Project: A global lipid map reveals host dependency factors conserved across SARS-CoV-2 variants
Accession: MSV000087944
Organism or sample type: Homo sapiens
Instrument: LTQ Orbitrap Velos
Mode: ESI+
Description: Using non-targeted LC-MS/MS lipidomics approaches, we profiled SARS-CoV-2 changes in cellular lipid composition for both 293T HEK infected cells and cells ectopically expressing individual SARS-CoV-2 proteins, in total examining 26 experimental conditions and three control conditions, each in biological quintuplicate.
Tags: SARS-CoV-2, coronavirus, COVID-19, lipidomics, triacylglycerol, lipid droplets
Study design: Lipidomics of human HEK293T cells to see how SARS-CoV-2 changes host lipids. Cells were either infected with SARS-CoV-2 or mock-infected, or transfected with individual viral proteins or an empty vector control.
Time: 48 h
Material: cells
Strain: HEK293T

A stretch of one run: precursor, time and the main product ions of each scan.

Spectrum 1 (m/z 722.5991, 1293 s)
peak 184.043 I=100
peak 185.043 I=29
peak 186.042 I=10

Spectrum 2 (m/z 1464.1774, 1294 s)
peak 720.584 I=100
peak 734.636 I=10
peak 744.585 I=68
peak 758.704 I=12
peak 903.639 I=5
peak 927.713 I=7
peak 1405.115 I=4

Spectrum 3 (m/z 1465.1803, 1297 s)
peak 720.659 I=100
peak 721.704 I=25
peak 722.678 I=9
peak 734.687 I=13
peak 744.734 I=10
peak 745.823 I=23
peak 746.703 I=88
peak 759.774 I=4
peak 760.721 I=15
peak 903.794 I=7
peak 929.771 I=8
peak 1407.153 I=8

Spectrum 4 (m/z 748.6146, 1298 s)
peak 184.071 I=100
peak 185.070 I=26
peak 186.079 I=9
peak 386.230 I=4
peak 607.576 I=9
peak 705.525 I=54

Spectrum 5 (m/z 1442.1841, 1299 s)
peak 719.960 I=4
peak 720.674 I=57
peak 721.649 I=100
peak 722.637 I=56
peak 734.756 I=10
peak 735.687 I=14
peak 736.717 I=9
peak 903.711 I=4
peak 904.711 I=8
peak 905.790 I=6
peak 1383.172 I=9

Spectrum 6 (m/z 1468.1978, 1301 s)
peak 720.586 I=68
peak 721.591 I=89
peak 722.626 I=47
peak 734.727 I=9
peak 735.651 I=14
peak 736.736 I=8
peak 746.611 I=67
peak 747.645 I=100
peak 748.621 I=47
peak 760.670 I=9
peak 761.645 I=18
peak 904.781 I=9
peak 930.812 I=10
peak 1409.123 I=9

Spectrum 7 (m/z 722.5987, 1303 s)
peak 184.074 I=100
peak 185.078 I=28
peak 186.079 I=11

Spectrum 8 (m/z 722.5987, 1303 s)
peak 184.060 I=100
peak 185.063 I=32
peak 186.035 I=12

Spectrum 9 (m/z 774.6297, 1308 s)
peak 184.074 I=100
peak 185.079 I=18
peak 186.049 I=4
peak 731.563 I=12

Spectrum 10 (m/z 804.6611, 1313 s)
peak 292.326 I=3
peak 390.295 I=100
peak 415.354 I=52
peak 523.392 I=4
peak 619.613 I=6
peak 663.603 I=8
peak 746.724 I=3
peak 786.663 I=13

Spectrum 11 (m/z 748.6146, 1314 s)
peak 184.065 I=100
peak 185.135 I=29
peak 186.100 I=10

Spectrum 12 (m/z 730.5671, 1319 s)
peak 97.102 I=4
peak 184.074 I=18
peak 292.302 I=6
peak 293.304 I=6
peak 339.291 I=63
peak 340.294 I=100
peak 341.297 I=68
peak 351.359 I=3
peak 390.279 I=8
peak 391.282 I=11
peak 392.284 I=6
peak 712.565 I=4

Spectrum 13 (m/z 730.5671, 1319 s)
peak 339.308 I=18
peak 340.289 I=26
peak 341.303 I=16
peak 390.297 I=70
peak 391.293 I=100
peak 392.299 I=63
peak 712.558 I=40

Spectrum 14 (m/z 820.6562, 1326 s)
peak 184.013 I=11
peak 635.723 I=7
peak 679.651 I=9
peak 760.665 I=11
peak 761.586 I=44
peak 762.664 I=100
peak 802.846 I=5

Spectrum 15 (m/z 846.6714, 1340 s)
peak 661.629 I=100
peak 705.631 I=19
peak 786.604 I=3
peak 787.867 I=4
peak 788.639 I=24

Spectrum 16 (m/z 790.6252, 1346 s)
peak 184.074 I=100
peak 185.078 I=19
peak 186.079 I=5

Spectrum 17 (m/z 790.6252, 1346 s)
peak 184.008 I=100
peak 185.032 I=20
peak 186.023 I=6
peak 441.272 I=6
peak 506.297 I=19
peak 508.282 I=3
peak 746.579 I=5
peak 747.559 I=9

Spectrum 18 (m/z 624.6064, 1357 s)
peak 135.971 I=5
peak 269.247 I=21
peak 283.264 I=78
peak 297.280 I=100
peak 311.296 I=13
peak 322.390 I=5
peak 324.009 I=5
peak 330.338 I=8
peak 340.359 I=8
peak 371.926 I=4
peak 462.487 I=4
peak 493.048 I=5
peak 508.853 I=5
peak 605.541 I=6

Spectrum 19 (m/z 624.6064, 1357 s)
peak 283.257 I=100
peak 297.325 I=95
peak 311.249 I=11
peak 312.380 I=25
peak 328.370 I=8
peak 338.407 I=18
peak 339.293 I=9
peak 457.517 I=5
peak 511.725 I=5
peak 537.565 I=13
peak 548.571 I=15
peak 566.408 I=15
peak 606.478 I=16
peak 624.614 I=40

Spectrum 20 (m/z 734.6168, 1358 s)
peak 184.023 I=17
peak 494.377 I=3
peak 555.565 I=6
peak 593.577 I=100
peak 614.651 I=3
peak 636.658 I=13

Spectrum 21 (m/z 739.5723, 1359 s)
peak 264.301 I=9
peak 265.288 I=2
peak 400.336 I=2
peak 483.402 I=1
peak 558.563 I=10
peak 559.616 I=5
peak 560.638 I=2
peak 561.669 I=1
peak 576.637 I=4
peak 577.644 I=3
peak 615.632 I=1
peak 695.570 I=19
peak 696.569 I=14
peak 739.562 I=100

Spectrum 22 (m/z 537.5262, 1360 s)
peak 113.128 I=11
peak 127.143 I=12
peak 137.156 I=5
peak 155.131 I=19
peak 225.178 I=29
peak 239.265 I=16
peak 257.293 I=9
peak 263.270 I=36
peak 281.266 I=100
peak 282.257 I=9
peak 297.304 I=39
peak 299.370 I=10
peak 519.521 I=11
peak 520.195 I=7

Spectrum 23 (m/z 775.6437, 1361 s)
peak 184.026 I=60
peak 185.015 I=12
peak 414.368 I=7
peak 632.644 I=18
peak 633.701 I=22
peak 634.644 I=100
peak 650.702 I=38
peak 651.739 I=46
peak 677.709 I=42
peak 716.590 I=17
peak 717.559 I=61
peak 732.680 I=8
peak 733.626 I=27
peak 757.558 I=7

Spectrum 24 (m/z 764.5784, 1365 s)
peak 262.301 I=56
peak 263.301 I=13
peak 386.326 I=8
peak 584.007 I=7
peak 584.687 I=64
peak 585.681 I=40
peak 586.684 I=11
peak 587.722 I=7
peak 602.680 I=28
peak 603.682 I=16
peak 623.657 I=5
peak 641.674 I=26
peak 721.592 I=100
peak 722.616 I=57

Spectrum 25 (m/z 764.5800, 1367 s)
peak 120.967 I=10
peak 164.009 I=15
peak 184.074 I=10
peak 250.254 I=11
peak 262.254 I=100
peak 264.270 I=8
peak 279.270 I=4
peak 280.265 I=11
peak 481.271 I=4
peak 586.595 I=4
peak 601.558 I=4
peak 623.540 I=5
peak 639.591 I=8
peak 721.517 I=12

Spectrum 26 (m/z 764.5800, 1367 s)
peak 184.027 I=5
peak 262.240 I=66
peak 386.224 I=5
peak 572.647 I=5
peak 584.582 I=97
peak 586.651 I=20
peak 601.663 I=4
peak 602.649 I=31
peak 623.676 I=7
peak 639.656 I=37
peak 640.658 I=13
peak 641.605 I=5
peak 720.780 I=6
peak 721.583 I=100

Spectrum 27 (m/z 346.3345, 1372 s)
peak 81.109 I=8
peak 91.055 I=3
peak 107.102 I=6
peak 109.093 I=5
peak 121.135 I=18
peak 122.065 I=4
peak 125.140 I=5
peak 135.102 I=23
peak 149.169 I=12
peak 150.150 I=4
peak 254.313 I=55
peak 272.326 I=100

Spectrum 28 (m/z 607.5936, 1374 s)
peak 299.269 I=12
peak 300.300 I=20
peak 301.345 I=8
peak 347.373 I=17
peak 495.264 I=13
peak 551.327 I=100
peak 571.690 I=6
peak 572.577 I=58
peak 589.601 I=13
peak 590.615 I=45

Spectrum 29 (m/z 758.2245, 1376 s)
peak 149.046 I=43
peak 167.056 I=27
peak 221.085 I=28
peak 225.044 I=32
peak 239.096 I=29
peak 281.052 I=34
peak 285.011 I=14
peak 299.063 I=100
peak 341.019 I=21
peak 344.978 I=17
peak 355.071 I=39
peak 359.030 I=74
peak 415.039 I=49
peak 429.091 I=16

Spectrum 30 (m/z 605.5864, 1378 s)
peak 135.164 I=4
peak 265.302 I=29
peak 293.351 I=4
peak 299.317 I=63
peak 346.281 I=54
peak 531.600 I=5
peak 569.641 I=4
peak 570.646 I=100
peak 577.743 I=4
peak 586.998 I=8
peak 587.782 I=50
peak 588.621 I=61

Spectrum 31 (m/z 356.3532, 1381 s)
peak 102.105 I=13
peak 106.144 I=15
peak 118.080 I=4
peak 267.985 I=18
peak 279.160 I=9
peak 297.257 I=5
peak 299.274 I=6
peak 310.338 I=4
peak 312.030 I=8
peak 314.354 I=100
peak 314.962 I=4
peak 320.244 I=14
peak 337.840 I=12
peak 340.093 I=22

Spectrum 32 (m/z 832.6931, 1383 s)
peak 146.983 I=14
peak 167.981 I=11
peak 184.074 I=100
peak 185.078 I=10
peak 264.217 I=8
peak 364.087 I=8
peak 378.806 I=7
peak 415.322 I=71
peak 418.310 I=12
peak 492.377 I=8
peak 579.772 I=9
peak 656.463 I=7
peak 773.558 I=13
peak 774.539 I=54

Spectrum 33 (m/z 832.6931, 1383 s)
peak 415.338 I=30
peak 418.360 I=91
peak 492.474 I=16
peak 633.693 I=14
peak 647.778 I=42
peak 691.670 I=60
peak 731.113 I=18
peak 731.794 I=18
peak 772.790 I=16
peak 773.567 I=22
peak 774.655 I=100
peak 788.664 I=13
peak 789.691 I=13
peak 814.896 I=14

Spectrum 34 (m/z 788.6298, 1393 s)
peak 184.102 I=36
peak 392.415 I=9
peak 589.606 I=5
peak 728.747 I=3
peak 730.050 I=31
peak 730.713 I=100

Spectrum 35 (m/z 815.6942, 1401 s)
peak 184.101 I=100
peak 185.110 I=21
peak 186.099 I=5
peak 755.630 I=12
peak 756.786 I=4
peak 796.771 I=15
peak 797.799 I=18

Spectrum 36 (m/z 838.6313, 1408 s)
peak 146.982 I=100
peak 467.255 I=4
peak 633.584 I=41
peak 653.607 I=8
peak 654.610 I=31
peak 655.564 I=66
peak 778.602 I=14
peak 779.558 I=25
peak 838.633 I=11

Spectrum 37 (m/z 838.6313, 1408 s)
peak 655.641 I=13
peak 777.895 I=5
peak 778.857 I=28
peak 779.905 I=100

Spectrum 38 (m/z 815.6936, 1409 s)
peak 184.088 I=100
peak 185.083 I=26
peak 186.046 I=7
peak 796.717 I=4
peak 797.813 I=22

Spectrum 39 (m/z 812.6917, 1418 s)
peak 184.138 I=3
peak 605.730 I=4
peak 629.728 I=3
peak 632.815 I=12
peak 671.773 I=9
peak 751.683 I=3
peak 752.766 I=18
peak 753.702 I=31
peak 769.691 I=6
peak 793.867 I=8
peak 794.764 I=100

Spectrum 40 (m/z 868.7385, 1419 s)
peak 184.049 I=16
peak 528.278 I=5
peak 630.648 I=17
peak 648.601 I=11
peak 792.669 I=100
peak 808.673 I=3
peak 809.759 I=8
peak 810.670 I=38

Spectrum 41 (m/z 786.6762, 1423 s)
peak 184.022 I=19
peak 604.795 I=3
peak 605.745 I=7
peak 606.780 I=16
peak 624.732 I=4
peak 645.733 I=7
peak 727.626 I=3
peak 766.778 I=3
peak 768.681 I=100

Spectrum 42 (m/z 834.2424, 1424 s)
peak 149.046 I=50
peak 167.056 I=29
peak 221.085 I=48
peak 225.044 I=36
peak 239.096 I=48
peak 281.052 I=23
peak 285.010 I=36
peak 299.063 I=74
peak 300.064 I=28
peak 301.061 I=29
peak 355.071 I=100
peak 356.072 I=58
peak 357.069 I=64
peak 359.030 I=37

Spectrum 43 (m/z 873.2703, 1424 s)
peak 687.755 I=6
peak 731.732 I=100
peak 732.800 I=23
peak 749.645 I=9
peak 788.746 I=9
peak 790.604 I=29
peak 791.542 I=7
peak 812.622 I=7
peak 813.601 I=67
peak 814.710 I=39
peak 829.543 I=98
peak 830.597 I=58
peak 854.801 I=9
peak 856.351 I=12

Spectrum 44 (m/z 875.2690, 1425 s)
peak 184.097 I=57
peak 185.209 I=6
peak 550.373 I=14
peak 551.505 I=15
peak 689.793 I=100
peak 690.619 I=5
peak 692.458 I=7
peak 792.728 I=6
peak 814.559 I=8
peak 815.777 I=86
peak 816.763 I=43
peak 830.883 I=12
peak 831.721 I=21
peak 857.880 I=7

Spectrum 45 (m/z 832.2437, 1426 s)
peak 149.046 I=31
peak 167.056 I=18
peak 184.074 I=13
peak 221.085 I=31
peak 225.044 I=24
peak 239.096 I=34
peak 281.052 I=19
peak 285.011 I=26
peak 299.063 I=63
peak 341.019 I=9
peak 344.977 I=11
peak 355.071 I=100
peak 359.030 I=35
peak 415.038 I=25

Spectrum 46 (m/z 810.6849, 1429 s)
peak 120.966 I=14
peak 146.982 I=100
peak 164.009 I=16
peak 184.074 I=41
peak 207.999 I=11
peak 262.254 I=34
peak 264.270 I=9
peak 605.543 I=24
peak 626.587 I=32
peak 627.604 I=52
peak 647.599 I=19
peak 669.583 I=12
peak 750.578 I=11
peak 751.577 I=48

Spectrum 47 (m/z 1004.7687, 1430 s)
peak 120.967 I=88
peak 265.254 I=10
peak 282.280 I=17
peak 402.240 I=95
peak 428.256 I=9
peak 430.271 I=11
peak 441.240 I=9
peak 575.505 I=14
peak 577.521 I=10
peak 597.488 I=16
peak 599.503 I=10
peak 603.537 I=95
peak 625.519 I=100
peak 723.497 I=18

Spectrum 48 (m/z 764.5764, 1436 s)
peak 146.982 I=39
peak 184.074 I=4
peak 600.610 I=3
peak 640.603 I=100

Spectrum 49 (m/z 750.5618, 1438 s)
peak 95.086 I=6
peak 146.982 I=10
peak 164.009 I=5
peak 184.074 I=100
peak 185.078 I=29
peak 186.079 I=15
peak 261.974 I=5
peak 574.370 I=6
peak 617.744 I=5
peak 626.589 I=35
peak 635.990 I=6
peak 643.907 I=6
peak 710.365 I=6
peak 750.561 I=32

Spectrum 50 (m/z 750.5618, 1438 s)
peak 184.056 I=47
peak 185.096 I=12
peak 364.325 I=22
peak 387.373 I=15
peak 390.334 I=10
peak 392.346 I=8
peak 625.681 I=8
peak 626.656 I=100
peak 651.581 I=6
peak 652.682 I=17
peak 663.373 I=20
peak 692.515 I=7
peak 707.531 I=43
peak 732.622 I=22

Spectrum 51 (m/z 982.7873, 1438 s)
peak 97.857 I=31
peak 184.075 I=100
peak 208.960 I=35
peak 271.283 I=33
peak 308.295 I=59
peak 359.721 I=32
peak 396.102 I=35
peak 485.669 I=65
peak 499.907 I=37
peak 721.734 I=36
peak 765.583 I=58
peak 776.818 I=34
peak 797.994 I=39
peak 848.424 I=41

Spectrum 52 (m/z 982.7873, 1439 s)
peak 576.799 I=16
peak 823.821 I=12
peak 824.821 I=100
peak 900.773 I=69
peak 908.783 I=13
peak 920.751 I=12
peak 922.700 I=40
peak 923.738 I=32
peak 924.894 I=23
peak 938.769 I=13
peak 946.887 I=11
peak 948.791 I=13
peak 953.555 I=17
peak 964.738 I=62

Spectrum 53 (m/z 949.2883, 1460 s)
peak 415.437 I=15
peak 530.679 I=65
peak 563.705 I=14
peak 647.718 I=15
peak 651.294 I=42
peak 696.499 I=17
peak 741.510 I=19
peak 805.813 I=21
peak 838.705 I=19
peak 866.991 I=46
peak 867.982 I=100
peak 878.386 I=16
peak 888.865 I=39
peak 932.162 I=42

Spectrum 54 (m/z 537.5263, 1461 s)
peak 99.124 I=17
peak 113.095 I=14
peak 123.133 I=15
peak 127.134 I=17
peak 137.119 I=11
peak 141.122 I=19
peak 155.108 I=30
peak 169.073 I=23
peak 183.208 I=10
peak 225.163 I=49
peak 239.188 I=20
peak 257.321 I=12
peak 281.260 I=100
peak 297.312 I=48

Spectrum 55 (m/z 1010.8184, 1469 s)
peak 402.302 I=6
peak 404.354 I=6
peak 428.403 I=8
peak 700.864 I=9
peak 701.600 I=9
peak 703.638 I=7
peak 727.807 I=6
peak 729.738 I=7
peak 846.610 I=5
peak 866.745 I=9
peak 928.765 I=20
peak 950.748 I=6
peak 951.896 I=5
peak 1010.833 I=100

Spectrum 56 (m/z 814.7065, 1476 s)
peak 116.895 I=3
peak 133.882 I=3
peak 184.074 I=100
peak 185.078 I=4
peak 250.834 I=4
peak 264.270 I=20
peak 265.272 I=19
peak 266.274 I=6
peak 324.011 I=4
peak 471.074 I=3
peak 494.277 I=4
peak 562.560 I=4
peak 586.638 I=4
peak 797.574 I=6

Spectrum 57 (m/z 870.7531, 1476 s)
peak 184.082 I=10
peak 632.754 I=20
peak 650.591 I=10
peak 794.193 I=19
peak 794.816 I=100
peak 812.090 I=9
peak 812.723 I=30
peak 813.538 I=3
peak 870.747 I=7

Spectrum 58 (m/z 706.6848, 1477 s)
peak 132.039 I=5
peak 157.065 I=5
peak 184.074 I=100
peak 214.166 I=5
peak 236.177 I=5
peak 272.001 I=5
peak 417.984 I=5
peak 423.846 I=5
peak 454.230 I=4
peak 474.374 I=5
peak 498.287 I=5
peak 580.365 I=11
peak 668.638 I=5
peak 669.433 I=6

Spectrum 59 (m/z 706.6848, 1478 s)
peak 184.116 I=68
peak 356.419 I=15
peak 417.386 I=10
peak 466.357 I=11
peak 557.716 I=11
peak 579.468 I=23
peak 580.455 I=100
peak 608.680 I=11
peak 630.575 I=44
peak 646.677 I=62
peak 648.812 I=49
peak 675.754 I=63
peak 688.065 I=15
peak 688.745 I=39

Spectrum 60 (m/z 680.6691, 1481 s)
peak 311.336 I=15
peak 326.337 I=13
peak 338.313 I=14
peak 358.710 I=10
peak 398.395 I=10
peak 451.142 I=9
peak 454.390 I=12
peak 604.673 I=33
peak 620.441 I=21
peak 622.653 I=53
peak 636.914 I=11
peak 661.977 I=16
peak 662.671 I=38
peak 663.494 I=100

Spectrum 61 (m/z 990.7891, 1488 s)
peak 402.258 I=13
peak 430.287 I=27
peak 680.879 I=3
peak 681.783 I=100
peak 709.530 I=32

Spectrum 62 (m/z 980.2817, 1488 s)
peak 149.046 I=47
peak 167.056 I=33
peak 221.085 I=56
peak 225.044 I=58
peak 239.097 I=52
peak 281.052 I=30
peak 285.010 I=29
peak 299.063 I=97
peak 341.020 I=27
peak 344.977 I=12
peak 355.072 I=81
peak 359.030 I=100
peak 415.039 I=33
peak 429.087 I=20

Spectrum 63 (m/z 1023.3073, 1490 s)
peak 568.611 I=38
peak 636.548 I=60
peak 698.800 I=53
peak 754.514 I=44
peak 767.706 I=36
peak 782.752 I=50
peak 787.255 I=67
peak 840.718 I=47
peak 940.742 I=97
peak 949.788 I=34
peak 963.048 I=49
peak 963.891 I=100
peak 964.610 I=62
peak 1004.740 I=69

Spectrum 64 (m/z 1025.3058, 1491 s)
peak 604.593 I=21
peak 663.733 I=23
peak 713.781 I=17
peak 768.685 I=23
peak 785.778 I=30
peak 839.857 I=16
peak 880.661 I=36
peak 910.356 I=20
peak 936.103 I=36
peak 965.585 I=100
peak 966.896 I=35
peak 986.913 I=30
peak 993.963 I=19
peak 1007.957 I=18

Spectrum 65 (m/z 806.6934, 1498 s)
peak 184.003 I=100
peak 185.003 I=20
peak 186.001 I=5
peak 787.622 I=9
peak 788.720 I=12

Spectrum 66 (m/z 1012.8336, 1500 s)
peak 402.255 I=64
peak 430.361 I=80
peak 452.185 I=69
peak 703.504 I=75
peak 756.509 I=65
peak 826.727 I=71
peak 830.727 I=60
peak 854.698 I=57
peak 944.487 I=80
peak 952.736 I=86
peak 953.883 I=66
peak 966.884 I=55
peak 993.858 I=85
peak 994.949 I=100

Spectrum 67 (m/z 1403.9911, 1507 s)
peak 578.466 I=70
peak 799.489 I=49
peak 813.494 I=54
peak 817.329 I=40
peak 825.625 I=71
peak 826.641 I=42
peak 831.614 I=24
peak 837.475 I=100
peak 876.539 I=55
peak 1000.595 I=73
peak 1162.207 I=40
peak 1313.285 I=25
peak 1322.266 I=49
peak 1386.378 I=79

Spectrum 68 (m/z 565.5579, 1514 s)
peak 113.043 I=29
peak 141.034 I=37
peak 155.184 I=39
peak 169.082 I=34
peak 183.191 I=45
peak 197.243 I=23
peak 239.240 I=31
peak 253.188 I=59
peak 257.301 I=19
peak 281.266 I=21
peak 291.301 I=56
peak 297.249 I=57
peak 309.313 I=100
peak 547.433 I=11

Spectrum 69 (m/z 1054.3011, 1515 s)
peak 149.045 I=58
peak 167.056 I=37
peak 221.085 I=51
peak 225.044 I=60
peak 239.096 I=55
peak 281.052 I=28
peak 285.011 I=32
peak 299.063 I=100
peak 300.064 I=41
peak 355.071 I=76
peak 356.072 I=34
peak 359.030 I=78
peak 360.031 I=36
peak 415.037 I=26

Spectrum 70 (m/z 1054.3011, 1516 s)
peak 149.045 I=50
peak 167.056 I=28
peak 184.074 I=20
peak 221.085 I=55
peak 225.044 I=53
peak 239.096 I=46
peak 281.052 I=27
peak 285.011 I=38
peak 299.063 I=98
peak 341.019 I=20
peak 344.976 I=17
peak 355.071 I=100
peak 359.030 I=69
peak 415.038 I=28

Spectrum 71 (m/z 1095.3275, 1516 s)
peak 488.372 I=73
peak 519.718 I=70
peak 783.186 I=100
peak 786.258 I=95
peak 790.588 I=71
peak 935.672 I=78
peak 1010.881 I=63
peak 1012.486 I=68
peak 1014.056 I=57
peak 1037.961 I=82
peak 1061.635 I=64
peak 1065.729 I=70
peak 1075.174 I=73
peak 1078.055 I=66

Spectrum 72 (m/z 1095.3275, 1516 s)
peak 430.073 I=26
peak 729.553 I=41
peak 757.342 I=45
peak 785.526 I=100
peak 786.646 I=57
peak 813.702 I=21
peak 814.599 I=30
peak 927.569 I=23
peak 961.972 I=26
peak 1036.293 I=21
peak 1037.073 I=20
peak 1077.118 I=43
peak 1077.954 I=68
peak 1078.749 I=30

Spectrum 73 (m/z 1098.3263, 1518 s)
peak 577.632 I=13
peak 958.788 I=13
peak 976.043 I=13
peak 999.834 I=15
peak 1013.953 I=22
peak 1015.872 I=26
peak 1016.771 I=14
peak 1037.744 I=30
peak 1039.769 I=24
peak 1041.040 I=100
peak 1055.957 I=20
peak 1057.026 I=16
peak 1074.882 I=13
peak 1080.149 I=13

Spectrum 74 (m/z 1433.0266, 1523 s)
peak 296.956 I=28
peak 826.362 I=30
peak 839.521 I=58
peak 840.409 I=37
peak 854.494 I=35
peak 857.550 I=100
peak 858.610 I=55
peak 863.538 I=19
peak 868.432 I=25
peak 871.357 I=69
peak 872.491 I=90
peak 885.639 I=34
peak 886.468 I=51
peak 1415.106 I=68

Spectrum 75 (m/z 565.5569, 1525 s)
peak 127.127 I=11
peak 155.137 I=15
peak 169.097 I=18
peak 197.185 I=11
peak 239.230 I=14
peak 253.211 I=23
peak 267.309 I=9
peak 281.261 I=46
peak 291.289 I=26
peak 297.274 I=36
peak 299.334 I=12
peak 309.331 I=100
peak 310.285 I=13
peak 547.564 I=31

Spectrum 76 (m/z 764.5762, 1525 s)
peak 448.475 I=9
peak 497.530 I=65
peak 535.527 I=8
peak 551.626 I=11
peak 623.596 I=11
peak 640.571 I=9
peak 679.248 I=9
peak 704.729 I=12
peak 721.670 I=9
peak 729.390 I=7
peak 745.610 I=60
peak 746.669 I=100
peak 747.655 I=8
peak 748.605 I=10

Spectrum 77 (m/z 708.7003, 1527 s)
peak 184.128 I=14
peak 296.281 I=14
peak 484.684 I=10
peak 496.592 I=14
peak 610.858 I=15
peak 632.753 I=50
peak 648.726 I=15
peak 650.676 I=100
peak 663.742 I=14
peak 673.251 I=12
peak 676.774 I=50
peak 689.793 I=17
peak 690.621 I=42
peak 691.314 I=32

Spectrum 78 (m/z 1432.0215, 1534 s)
peak 575.529 I=24
peak 839.427 I=60
peak 853.520 I=26
peak 854.572 I=18
peak 857.531 I=76
peak 871.421 I=100
peak 877.599 I=21
peak 905.780 I=21
peak 1050.532 I=18
peak 1103.738 I=23
peak 1147.836 I=23
peak 1345.845 I=40
peak 1414.076 I=36
peak 1418.103 I=17

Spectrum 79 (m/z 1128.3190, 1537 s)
peak 149.045 I=69
peak 167.056 I=37
peak 221.085 I=54
peak 225.044 I=70
peak 239.096 I=61
peak 281.053 I=32
peak 285.011 I=41
peak 299.063 I=100
peak 300.062 I=26
peak 355.071 I=77
peak 356.072 I=39
peak 359.030 I=88
peak 360.028 I=28
peak 415.037 I=31

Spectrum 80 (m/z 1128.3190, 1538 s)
peak 149.045 I=57
peak 167.056 I=33
peak 221.085 I=66
peak 225.044 I=65
peak 239.096 I=69
peak 281.051 I=29
peak 285.011 I=47
peak 299.063 I=96
peak 341.019 I=29
peak 344.977 I=20
peak 355.071 I=95
peak 359.030 I=100
peak 415.038 I=27
peak 429.090 I=21

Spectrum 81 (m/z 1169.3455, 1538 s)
peak 532.331 I=23
peak 608.614 I=17
peak 802.887 I=19
peak 806.016 I=19
peak 861.632 I=20
peak 888.303 I=17
peak 915.588 I=19
peak 1051.921 I=46
peak 1080.040 I=25
peak 1108.838 I=19
peak 1111.136 I=31
peak 1112.187 I=21
peak 1151.331 I=29
peak 1152.703 I=100

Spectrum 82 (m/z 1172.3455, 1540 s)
peak 621.432 I=31
peak 629.701 I=56
peak 634.775 I=57
peak 731.957 I=100
peak 780.655 I=85
peak 811.441 I=35
peak 866.013 I=36
peak 890.087 I=37
peak 898.933 I=71
peak 920.460 I=32
peak 1013.619 I=40
peak 1020.369 I=45
peak 1134.678 I=29
peak 1153.867 I=30

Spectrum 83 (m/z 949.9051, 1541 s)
peak 268.301 I=8
peak 338.307 I=18
peak 399.360 I=100
peak 605.600 I=72
peak 949.906 I=3

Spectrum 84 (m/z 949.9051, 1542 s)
peak 268.336 I=4
peak 399.684 I=100
peak 605.681 I=72
peak 606.346 I=41

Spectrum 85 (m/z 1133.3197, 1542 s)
peak 280.985 I=20
peak 283.099 I=13
peak 340.964 I=13
peak 342.042 I=13
peak 355.061 I=32
peak 356.041 I=28
peak 357.128 I=40
peak 358.137 I=19
peak 429.028 I=33
peak 430.083 I=36
peak 431.042 I=44
peak 432.157 I=23
peak 1050.822 I=100
peak 1074.966 I=16

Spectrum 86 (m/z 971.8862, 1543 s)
peak 841.010 I=5
peak 896.013 I=4
peak 940.020 I=100
peak 940.992 I=48
peak 954.034 I=3

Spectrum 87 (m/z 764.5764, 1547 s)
peak 268.236 I=5
peak 378.293 I=4
peak 497.570 I=13
peak 521.438 I=4
peak 623.558 I=12
peak 640.751 I=5
peak 704.523 I=10
peak 706.727 I=7
peak 721.672 I=5
peak 727.543 I=4
peak 745.587 I=68
peak 746.595 I=100
peak 747.554 I=6
peak 748.654 I=4

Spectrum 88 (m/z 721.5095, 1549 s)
peak 140.099 I=7
peak 184.074 I=100
peak 185.078 I=14
peak 257.768 I=6
peak 303.714 I=7
peak 323.109 I=6
peak 421.120 I=6
peak 437.502 I=7
peak 465.868 I=6
peak 485.201 I=6
peak 505.685 I=6
peak 597.830 I=7
peak 648.800 I=7
peak 692.837 I=6

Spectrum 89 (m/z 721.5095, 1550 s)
peak 184.093 I=79
peak 185.087 I=13
peak 347.155 I=10
peak 397.356 I=35
peak 437.356 I=54
peak 580.604 I=13
peak 597.581 I=13
peak 623.651 I=28
peak 638.679 I=12
peak 661.592 I=14
peak 663.620 I=14
peak 702.734 I=45
peak 703.660 I=100
peak 704.678 I=14

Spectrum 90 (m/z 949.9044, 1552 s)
peak 146.982 I=23
peak 268.301 I=7
peak 338.307 I=15
peak 399.359 I=100
peak 605.600 I=71
peak 744.697 I=9
peak 766.679 I=17
peak 890.671 I=5
peak 949.904 I=4

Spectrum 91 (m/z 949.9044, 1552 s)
peak 268.323 I=3
peak 399.398 I=67
peak 605.656 I=100
peak 606.304 I=3
peak 766.771 I=13
peak 889.854 I=9
peak 890.746 I=60
